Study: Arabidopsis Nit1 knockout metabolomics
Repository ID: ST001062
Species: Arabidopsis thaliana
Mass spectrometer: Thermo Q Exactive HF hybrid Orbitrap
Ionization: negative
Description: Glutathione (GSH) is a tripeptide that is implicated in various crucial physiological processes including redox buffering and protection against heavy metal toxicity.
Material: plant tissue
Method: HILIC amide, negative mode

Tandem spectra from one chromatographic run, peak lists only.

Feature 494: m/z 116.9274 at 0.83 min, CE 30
| Product m/z | Height |
| ----- | ----- |
| 73.0283 | 15 |
| 90.0085 | 10 |
| 99.9246 | 185 |
| 116.9274 | 999 |

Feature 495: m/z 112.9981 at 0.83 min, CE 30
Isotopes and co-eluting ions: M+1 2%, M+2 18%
| Product m/z | Height |
| ----- | ----- |
| 68.9944 | 134 |
| 85.0031 | 717 |
| 96.2109 | 131 |
| 112.9980 | 999 |

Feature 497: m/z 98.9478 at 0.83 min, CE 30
| Product m/z | Height |
| ----- | ----- |
| 82.9528 | 51 |
| 98.9479 | 999 |

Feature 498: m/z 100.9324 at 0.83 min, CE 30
| Product m/z | Height |
| ----- | ----- |
| 84.9499 | 999 |

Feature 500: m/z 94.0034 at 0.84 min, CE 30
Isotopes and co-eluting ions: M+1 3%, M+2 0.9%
| Product m/z | Height |
| ----- | ----- |
| 64.0053 | 394 |
| 94.0034 | 999 |

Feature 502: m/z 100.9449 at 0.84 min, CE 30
| Product m/z | Height |
| ----- | ----- |
| 84.9499 | 47 |
| 100.9448 | 999 |

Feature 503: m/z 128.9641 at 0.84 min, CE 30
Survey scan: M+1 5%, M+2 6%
| Product m/z | Height |
| ----- | ----- |
| 56.9791 | 999 |
| 79.5812 | 40 |
| 94.7811 | 40 |
| 112.2493 | 49 |
| 128.9642 | 691 |

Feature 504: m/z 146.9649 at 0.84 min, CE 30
| Product m/z | Height |
| ----- | ----- |
| 61.9870 | 999 |
| 87.9240 | 63 |
| 102.9474 | 213 |

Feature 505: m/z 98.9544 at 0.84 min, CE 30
| Product m/z | Height |
| ----- | ----- |
| 82.9529 | 59 |
| 98.9547 | 999 |

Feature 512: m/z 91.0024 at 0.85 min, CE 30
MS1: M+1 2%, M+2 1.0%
| Product m/z | Height |
| ----- | ----- |
| 74.9895 | 999 |
| 84.6666 | 584 |

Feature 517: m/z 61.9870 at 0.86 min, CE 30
| Product m/z | Height |
| ----- | ----- |
| 61.9870 | 999 |

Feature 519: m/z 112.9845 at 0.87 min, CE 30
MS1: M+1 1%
| Product m/z | Height |
| ----- | ----- |
| 51.2123 | 657 |
| 68.9945 | 999 |
| 110.9522 | 708 |

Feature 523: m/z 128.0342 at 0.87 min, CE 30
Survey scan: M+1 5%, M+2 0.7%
| Product m/z | Height |
| ----- | ----- |
| 62.5992 | 17 |
| 63.4986 | 20 |
| 82.0284 | 18 |
| 128.0342 | 999 |

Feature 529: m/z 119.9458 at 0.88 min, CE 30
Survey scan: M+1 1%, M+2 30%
| Product m/z | Height |
| ----- | ----- |
| 61.9870 | 999 |

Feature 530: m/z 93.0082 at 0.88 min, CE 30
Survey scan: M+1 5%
| Product m/z | Height |
| ----- | ----- |
| 64.0053 | 31 |
| 65.0132 | 403 |
| 65.9972 | 119 |
| 93.0082 | 999 |

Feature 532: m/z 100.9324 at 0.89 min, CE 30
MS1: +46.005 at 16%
| Product m/z | Height |
| ----- | ----- |
| 76.0188 | 11 |
| 84.9499 | 41 |
| 100.9325 | 999 |

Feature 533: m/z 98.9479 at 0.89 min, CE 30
| Product m/z | Height |
| ----- | ----- |
| 82.9527 | 53 |
| 98.9477 | 999 |

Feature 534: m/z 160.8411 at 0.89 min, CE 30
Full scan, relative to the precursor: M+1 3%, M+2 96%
| Product m/z | Height |
| ----- | ----- |
| 59.0125 | 9 |
| 71.0126 | 6 |
| 73.0283 | 20 |
| 160.8412 | 999 |

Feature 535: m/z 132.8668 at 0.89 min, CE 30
| Product m/z | Height |
| ----- | ----- |
| 62.9173 | 15 |
| 71.0125 | 35 |
| 115.0027 | 72 |
| 132.8669 | 999 |

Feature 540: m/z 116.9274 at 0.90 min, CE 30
| Product m/z | Height |
| ----- | ----- |
| 73.0280 | 35 |
| 99.9247 | 170 |
| 116.9274 | 999 |

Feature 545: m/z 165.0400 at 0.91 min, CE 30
| Product m/z | Height |
| ----- | ----- |
| 61.9870 | 69 |
| 121.0284 | 94 |
| 149.0086 | 999 |
| 165.0403 | 296 |

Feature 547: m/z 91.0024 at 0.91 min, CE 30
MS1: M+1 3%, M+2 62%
| Product m/z | Height |
| ----- | ----- |
| 52.0390 | 883 |
| 62.8794 | 854 |
| 82.4279 | 999 |

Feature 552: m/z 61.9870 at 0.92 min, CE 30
| Product m/z | Height |
| ----- | ----- |
| 61.9870 | 999 |

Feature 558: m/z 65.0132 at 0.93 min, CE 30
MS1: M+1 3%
| Product m/z | Height |
| ----- | ----- |
| 64.0053 | 30 |
| 65.0132 | 999 |

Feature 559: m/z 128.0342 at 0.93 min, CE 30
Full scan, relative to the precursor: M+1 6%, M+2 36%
| Product m/z | Height |
| ----- | ----- |
| 53.0742 | 17 |
| 66.8108 | 15 |
| 78.5494 | 19 |
| 91.5771 | 15 |
| 128.0341 | 999 |

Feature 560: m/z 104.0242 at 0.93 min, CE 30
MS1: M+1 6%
| Product m/z | Height |
| ----- | ----- |
| 74.0234 | 999 |
| 75.9260 | 896 |
| 95.0381 | 687 |
| 104.0243 | 788 |

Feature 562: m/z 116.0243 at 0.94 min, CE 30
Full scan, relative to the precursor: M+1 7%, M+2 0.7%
| Product m/z | Height |
| ----- | ----- |
| 65.0132 | 371 |
| 89.0133 | 999 |
| 116.0243 | 730 |

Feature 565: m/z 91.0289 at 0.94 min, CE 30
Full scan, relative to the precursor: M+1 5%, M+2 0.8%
| Product m/z | Height |
| ----- | ----- |
| 50.0023 | 476 |
| 64.0180 | 115 |
| 91.0289 | 999 |

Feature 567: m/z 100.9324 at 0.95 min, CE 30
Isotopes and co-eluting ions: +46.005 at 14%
| Product m/z | Height |
| ----- | ----- |
| 84.9501 | 27 |
| 100.9324 | 999 |

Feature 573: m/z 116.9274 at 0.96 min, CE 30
| Product m/z | Height |
| ----- | ----- |
| 73.0282 | 10 |
| 99.9246 | 185 |
| 116.9274 | 999 |

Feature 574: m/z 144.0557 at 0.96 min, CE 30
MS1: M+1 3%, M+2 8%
| Product m/z | Height |
| ----- | ----- |
| 75.6807 | 206 |
| 144.0562 | 999 |

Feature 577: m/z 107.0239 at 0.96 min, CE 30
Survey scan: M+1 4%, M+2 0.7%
| Product m/z | Height |
| ----- | ----- |
| 64.0054 | 72 |
| 65.0132 | 999 |
| 107.0239 | 769 |

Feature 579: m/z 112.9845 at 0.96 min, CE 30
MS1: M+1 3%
| Product m/z | Height |
| ----- | ----- |
| 62.1316 | 752 |
| 68.9947 | 999 |
| 72.0297 | 919 |
| 74.0364 | 942 |
| 84.4588 | 857 |
| 107.2042 | 827 |

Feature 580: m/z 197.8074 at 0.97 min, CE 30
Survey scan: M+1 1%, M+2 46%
| Product m/z | Height |
| ----- | ----- |
| 160.8413 | 314 |
| 162.8383 | 835 |
| 197.8074 | 999 |

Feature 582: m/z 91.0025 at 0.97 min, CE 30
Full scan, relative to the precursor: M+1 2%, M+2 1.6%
| Product m/z | Height |
| ----- | ----- |
| 50.0023 | 999 |
| 51.4818 | 44 |
| 64.0180 | 306 |

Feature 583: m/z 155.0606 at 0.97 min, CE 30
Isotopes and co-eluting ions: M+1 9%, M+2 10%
| Product m/z | Height |
| ----- | ----- |
| 119.1181 | 546 |
| 155.0599 | 999 |

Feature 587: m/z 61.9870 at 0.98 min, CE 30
| Product m/z | Height |
| ----- | ----- |
| 61.9870 | 999 |

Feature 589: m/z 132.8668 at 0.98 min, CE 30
| Product m/z | Height |
| ----- | ----- |
| 71.0126 | 30 |
| 103.9171 | 14 |
| 114.0193 | 13 |
| 115.0026 | 73 |
| 132.8668 | 999 |

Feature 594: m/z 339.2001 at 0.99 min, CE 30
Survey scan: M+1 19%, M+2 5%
| Product m/z | Height |
| ----- | ----- |
| 183.0115 | 30 |
| 223.0605 | 6 |
| 339.2001 | 999 |

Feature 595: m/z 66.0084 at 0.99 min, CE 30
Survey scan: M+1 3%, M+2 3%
| Product m/z | Height |
| ----- | ----- |
| 66.0084 | 999 |

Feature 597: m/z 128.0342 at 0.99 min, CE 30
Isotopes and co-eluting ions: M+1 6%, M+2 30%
| Product m/z | Height |
| ----- | ----- |
| 125.4153 | 19 |
| 128.0342 | 999 |

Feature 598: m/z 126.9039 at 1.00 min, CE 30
| Product m/z | Height |
| ----- | ----- |
| 126.8806 | 13 |
| 126.9039 | 999 |

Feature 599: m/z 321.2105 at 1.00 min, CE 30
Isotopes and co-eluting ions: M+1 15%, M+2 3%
| Product m/z | Height |
| ----- | ----- |
| 96.9589 | 212 |
| 115.0026 | 16 |
| 321.2106 | 999 |

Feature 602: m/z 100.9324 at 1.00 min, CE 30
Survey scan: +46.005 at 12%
| Product m/z | Height |
| ----- | ----- |
| 73.0284 | 14 |
| 100.9324 | 999 |

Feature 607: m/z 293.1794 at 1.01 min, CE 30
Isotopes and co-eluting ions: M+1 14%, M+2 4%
| Product m/z | Height |
| ----- | ----- |
| 96.9589 | 357 |
| 293.1793 | 999 |

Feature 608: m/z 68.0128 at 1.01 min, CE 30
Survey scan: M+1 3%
| Product m/z | Height |
| ----- | ----- |
| 50.0023 | 244 |
| 65.9973 | 30 |
| 68.0129 | 999 |

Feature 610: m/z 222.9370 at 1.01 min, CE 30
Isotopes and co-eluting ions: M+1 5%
| Product m/z | Height |
| ----- | ----- |
| 126.9039 | 999 |

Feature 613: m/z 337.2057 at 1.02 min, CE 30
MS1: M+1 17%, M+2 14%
| Product m/z | Height |
| ----- | ----- |
| 96.9589 | 133 |
| 122.9744 | 7 |
| 337.2055 | 999 |

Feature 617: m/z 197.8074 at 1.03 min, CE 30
| Product m/z | Height |
| ----- | ----- |
| 160.8413 | 356 |
| 162.8383 | 987 |
| 197.8075 | 999 |

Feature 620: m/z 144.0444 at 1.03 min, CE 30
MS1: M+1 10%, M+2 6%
| Product m/z | Height |
| ----- | ----- |
| 116.0493 | 11 |
| 144.0445 | 999 |

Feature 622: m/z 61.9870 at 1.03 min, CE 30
| Product m/z | Height |
| ----- | ----- |
| 61.9870 | 999 |

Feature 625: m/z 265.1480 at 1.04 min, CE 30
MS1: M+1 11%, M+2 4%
| Product m/z | Height |
| ----- | ----- |
| 57.9744 | 16 |
| 96.9589 | 341 |
| 206.8543 | 138 |
| 265.1480 | 999 |

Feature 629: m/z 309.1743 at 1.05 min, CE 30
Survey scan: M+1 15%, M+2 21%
| Product m/z | Height |
| ----- | ----- |
| 96.9589 | 143 |
| 122.9747 | 8 |
| 309.1743 | 999 |

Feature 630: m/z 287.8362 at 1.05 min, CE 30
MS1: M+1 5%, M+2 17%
| Product m/z | Height |
| ----- | ----- |
| 57.9743 | 89 |
| 165.9160 | 45 |
| 229.8607 | 999 |

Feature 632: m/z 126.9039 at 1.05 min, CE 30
| Product m/z | Height |
| ----- | ----- |
| 64.0078 | 6 |
| 81.9991 | 6 |
| 126.9039 | 999 |

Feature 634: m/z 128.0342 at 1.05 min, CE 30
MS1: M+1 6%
| Product m/z | Height |
| ----- | ----- |
| 76.4066 | 19 |
| 88.3384 | 18 |
| 94.5572 | 19 |
| 97.6433 | 18 |
| 100.1895 | 19 |
| 128.0343 | 999 |

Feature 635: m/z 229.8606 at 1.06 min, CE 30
| Product m/z | Height |
| ----- | ----- |
| 57.9743 | 838 |
| 165.9160 | 293 |
| 229.8608 | 999 |

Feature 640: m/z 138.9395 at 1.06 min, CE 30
| Product m/z | Height |
| ----- | ----- |
| 57.9743 | 999 |

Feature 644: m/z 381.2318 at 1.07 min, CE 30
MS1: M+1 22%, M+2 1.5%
| Product m/z | Height |
| ----- | ----- |
| 96.9589 | 132 |
| 122.9740 | 6 |
| 216.8263 | 15 |
| 381.2320 | 999 |

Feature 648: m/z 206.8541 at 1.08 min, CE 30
| Product m/z | Height |
| ----- | ----- |
| 57.9743 | 999 |
| 206.8543 | 697 |

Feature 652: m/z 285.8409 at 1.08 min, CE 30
| Product m/z | Height |
| ----- | ----- |
| 57.9743 | 74 |
| 227.8654 | 999 |

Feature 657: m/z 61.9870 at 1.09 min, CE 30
| Product m/z | Height |
| ----- | ----- |
| 61.9870 | 999 |

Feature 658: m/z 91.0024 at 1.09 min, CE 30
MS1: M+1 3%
| Product m/z | Height |
| ----- | ----- |
| 50.6240 | 881 |
| 56.3310 | 937 |
| 75.7409 | 999 |

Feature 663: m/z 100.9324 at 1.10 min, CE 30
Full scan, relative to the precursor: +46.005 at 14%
| Product m/z | Height |
| ----- | ----- |
| 59.0127 | 19 |
| 73.0283 | 57 |
| 100.9324 | 999 |

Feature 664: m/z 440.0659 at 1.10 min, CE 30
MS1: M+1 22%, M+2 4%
| Product m/z | Height |
| ----- | ----- |
| 57.9743 | 999 |

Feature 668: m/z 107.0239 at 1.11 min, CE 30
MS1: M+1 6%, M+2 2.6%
| Product m/z | Height |
| ----- | ----- |
| 56.9591 | 949 |
| 57.9634 | 864 |
| 58.9398 | 936 |
| 63.0471 | 924 |
| 65.0215 | 999 |
| 75.9137 | 859 |
| 93.8965 | 947 |
| 99.0313 | 875 |
| 100.0111 | 893 |
| 104.8880 | 936 |

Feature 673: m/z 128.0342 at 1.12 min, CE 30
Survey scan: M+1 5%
| Product m/z | Height |
| ----- | ----- |
| 60.4758 | 18 |
| 66.5832 | 16 |
| 75.2561 | 19 |
| 128.0342 | 999 |

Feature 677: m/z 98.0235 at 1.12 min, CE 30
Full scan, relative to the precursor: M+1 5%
| Product m/z | Height |
| ----- | ----- |
| 83.6186 | 221 |
| 98.0233 | 999 |

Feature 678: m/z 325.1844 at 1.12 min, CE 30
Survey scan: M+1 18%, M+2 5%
| Product m/z | Height |
| ----- | ----- |
| 183.0117 | 34 |
| 218.0319 | 5 |
| 223.1706 | 7 |
| 325.1844 | 999 |

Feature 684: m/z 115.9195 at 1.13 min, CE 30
| Product m/z | Height |
| ----- | ----- |
| 57.9743 | 715 |
| 81.0275 | 197 |
| 115.9196 | 999 |

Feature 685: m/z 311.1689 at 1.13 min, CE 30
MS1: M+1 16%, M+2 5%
| Product m/z | Height |
| ----- | ----- |
| 183.0113 | 47 |
| 311.1688 | 999 |

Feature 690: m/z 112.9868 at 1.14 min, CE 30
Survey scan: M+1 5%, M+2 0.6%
| Product m/z | Height |
| ----- | ----- |
| 51.6805 | 230 |
| 54.0036 | 226 |
| 65.5147 | 252 |
| 68.9945 | 965 |
| 112.9870 | 999 |

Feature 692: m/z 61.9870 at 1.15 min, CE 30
| Product m/z | Height |
| ----- | ----- |
| 61.9870 | 999 |

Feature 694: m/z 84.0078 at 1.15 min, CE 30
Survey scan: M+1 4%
| Product m/z | Height |
| ----- | ----- |
| 55.8866 | 68 |
| 84.0078 | 999 |

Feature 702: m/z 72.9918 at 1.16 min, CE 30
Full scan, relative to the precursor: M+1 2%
| Product m/z | Height |
| ----- | ----- |
| 72.9918 | 999 |

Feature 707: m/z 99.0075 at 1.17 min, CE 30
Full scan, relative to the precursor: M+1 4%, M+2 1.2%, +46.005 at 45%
| Product m/z | Height |
| ----- | ----- |
| 69.0746 | 104 |
| 71.0125 | 999 |
| 99.0076 | 827 |

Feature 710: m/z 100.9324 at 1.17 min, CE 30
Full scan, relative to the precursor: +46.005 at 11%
| Product m/z | Height |
| ----- | ----- |
| 54.9395 | 14 |
| 59.0126 | 30 |
| 73.0281 | 74 |
| 90.0669 | 12 |
| 100.9324 | 999 |

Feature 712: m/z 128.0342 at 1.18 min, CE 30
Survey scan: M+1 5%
| Product m/z | Height |
| ----- | ----- |
| 57.1741 | 22 |
| 74.1273 | 20 |
| 83.9677 | 21 |
| 128.0343 | 999 |

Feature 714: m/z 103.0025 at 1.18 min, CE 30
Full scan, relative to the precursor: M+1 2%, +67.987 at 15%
| Product m/z | Height |
| ----- | ----- |
| 50.5225 | 999 |
| 52.9742 | 891 |

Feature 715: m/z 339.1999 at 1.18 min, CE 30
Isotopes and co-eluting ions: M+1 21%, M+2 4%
| Product m/z | Height |
| ----- | ----- |
| 183.0114 | 44 |
| 339.1998 | 999 |

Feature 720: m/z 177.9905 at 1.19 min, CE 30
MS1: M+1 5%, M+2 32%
| Product m/z | Height |
| ----- | ----- |
| 57.9746 | 51 |
| 115.0025 | 999 |
| 118.8982 | 47 |

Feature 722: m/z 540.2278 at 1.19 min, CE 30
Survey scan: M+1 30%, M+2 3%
| Product m/z | Height |
| ----- | ----- |
| 339.2000 | 999 |

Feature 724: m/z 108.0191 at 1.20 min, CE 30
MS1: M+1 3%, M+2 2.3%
| Product m/z | Height |
| ----- | ----- |
| 65.9972 | 999 |
| 108.0191 | 147 |

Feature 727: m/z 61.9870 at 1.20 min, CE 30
| Product m/z | Height |
| ----- | ----- |
| 61.9870 | 999 |

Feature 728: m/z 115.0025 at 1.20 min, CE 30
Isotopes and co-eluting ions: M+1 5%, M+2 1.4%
| Product m/z | Height |
| ----- | ----- |
| 71.0128 | 373 |
| 93.9149 | 282 |
| 113.1190 | 267 |
| 115.0024 | 999 |

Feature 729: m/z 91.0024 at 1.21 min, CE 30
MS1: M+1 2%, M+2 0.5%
| Product m/z | Height |
| ----- | ----- |
| 52.9370 | 807 |
| 52.9891 | 892 |
| 56.0450 | 826 |
| 56.0806 | 791 |
| 64.9252 | 787 |
| 64.9917 | 999 |
| 68.9883 | 745 |
| 72.9920 | 801 |
| 73.0625 | 839 |
| 75.9655 | 844 |

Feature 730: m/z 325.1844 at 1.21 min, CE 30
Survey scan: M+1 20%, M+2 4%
| Product m/z | Height |
| ----- | ----- |
| 183.0114 | 37 |
| 325.1842 | 999 |

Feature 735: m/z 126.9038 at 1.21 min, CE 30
| Product m/z | Height |
| ----- | ----- |
| 126.8752 | 9 |
| 126.9039 | 999 |
| 126.9263 | 12 |

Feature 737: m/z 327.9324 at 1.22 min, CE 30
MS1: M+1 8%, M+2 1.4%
| Product m/z | Height |
| ----- | ----- |
| 126.9039 | 999 |

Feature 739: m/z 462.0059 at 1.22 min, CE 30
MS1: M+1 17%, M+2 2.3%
| Product m/z | Height |
| ----- | ----- |
| 126.9039 | 999 |

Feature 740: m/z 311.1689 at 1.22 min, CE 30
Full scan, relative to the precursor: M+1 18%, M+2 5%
| Product m/z | Height |
| ----- | ----- |
| 183.0114 | 49 |
| 311.1686 | 999 |

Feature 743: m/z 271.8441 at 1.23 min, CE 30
| Product m/z | Height |
| ----- | ----- |
| 126.9039 | 999 |
| 254.8174 | 112 |
| 271.8442 | 113 |

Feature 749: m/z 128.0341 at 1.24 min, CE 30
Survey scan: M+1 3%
| Product m/z | Height |
| ----- | ----- |
| 82.7488 | 16 |
| 89.6415 | 16 |
| 116.9740 | 19 |
| 128.0342 | 999 |

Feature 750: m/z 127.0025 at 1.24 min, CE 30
| Product m/z | Height |
| ----- | ----- |
| 126.8748 | 8 |
| 126.9039 | 999 |
| 126.9266 | 14 |

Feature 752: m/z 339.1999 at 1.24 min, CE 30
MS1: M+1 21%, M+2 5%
| Product m/z | Height |
| ----- | ----- |
| 183.0113 | 8 |
| 184.0192 | 13 |
| 339.1997 | 999 |

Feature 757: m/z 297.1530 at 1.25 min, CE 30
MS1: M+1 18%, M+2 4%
| Product m/z | Height |
| ----- | ----- |
| 183.0115 | 60 |
| 297.1530 | 999 |

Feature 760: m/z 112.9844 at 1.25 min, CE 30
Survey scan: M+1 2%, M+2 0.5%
| Product m/z | Height |
| ----- | ----- |
| 68.9944 | 999 |
| 112.9845 | 41 |

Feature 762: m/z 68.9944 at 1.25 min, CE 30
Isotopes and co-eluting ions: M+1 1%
| Product m/z | Height |
| ----- | ----- |
| 68.9944 | 999 |

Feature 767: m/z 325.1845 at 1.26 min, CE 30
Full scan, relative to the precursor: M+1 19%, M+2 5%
| Product m/z | Height |
| ----- | ----- |
| 183.0110 | 11 |
| 184.0194 | 19 |
| 325.1845 | 999 |

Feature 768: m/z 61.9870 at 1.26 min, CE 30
| Product m/z | Height |
| ----- | ----- |
| 61.9870 | 999 |
